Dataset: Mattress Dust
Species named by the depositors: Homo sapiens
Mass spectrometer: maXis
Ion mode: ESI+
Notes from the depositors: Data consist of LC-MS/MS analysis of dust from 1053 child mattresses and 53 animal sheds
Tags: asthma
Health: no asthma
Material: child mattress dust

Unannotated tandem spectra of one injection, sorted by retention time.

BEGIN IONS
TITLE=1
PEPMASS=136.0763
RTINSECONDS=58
97.9719 44
98.9660 39
113.1102 42
113.9672 44
114.9578 92
115.9640 38
116.0707 38
116.9525 33
120.0823 60
121.0423 51
125.9876 100
128.0219 39
130.0501 60
132.0041 63
END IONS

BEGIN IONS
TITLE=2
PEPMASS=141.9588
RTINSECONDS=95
97.9703 39
99.9709 26
106.9937 27
114.9575 62
115.9644 44
116.9724 49
118.9659 32
120.0812 100
125.0326 25
125.9866 79
132.0039 55
132.9674 30
139.9860 23
141.9578 59
END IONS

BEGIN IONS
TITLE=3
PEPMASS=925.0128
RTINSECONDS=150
250.9039 2
565.9503 2
677.9827 3
789.9933 6
790.9960 2
922.0102 100
923.0078 32
925.0184 2
END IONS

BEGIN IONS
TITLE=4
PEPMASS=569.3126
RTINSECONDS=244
569.3116 100
END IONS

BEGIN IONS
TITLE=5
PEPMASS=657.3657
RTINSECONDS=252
657.3664 100
END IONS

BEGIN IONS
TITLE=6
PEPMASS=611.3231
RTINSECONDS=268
305.1543 5
611.3246 100
END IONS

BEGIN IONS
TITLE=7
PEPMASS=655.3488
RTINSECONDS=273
595.3254 3
655.3505 100
END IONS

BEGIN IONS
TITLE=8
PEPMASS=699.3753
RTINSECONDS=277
699.3759 100
END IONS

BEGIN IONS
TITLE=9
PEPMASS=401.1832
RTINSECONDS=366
226.2133 33
227.2171 5
270.2379 20
284.2196 5
299.1148 5
313.1337 7
401.1830 100
END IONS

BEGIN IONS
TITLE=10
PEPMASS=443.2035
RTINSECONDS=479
142.9384 25
363.2469 12
375.2401 4
443.2040 100
END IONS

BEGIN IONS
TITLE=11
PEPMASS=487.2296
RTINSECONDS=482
142.9377 17
313.2746 6
365.1407 6
367.2778 8
383.1512 10
401.1605 6
407.2770 10
419.1772 15
437.1866 4
487.2290 100
END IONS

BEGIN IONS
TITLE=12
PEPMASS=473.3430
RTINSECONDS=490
115.9650 13
130.9974 7
183.0666 5
193.9207 5
473.3432 100
END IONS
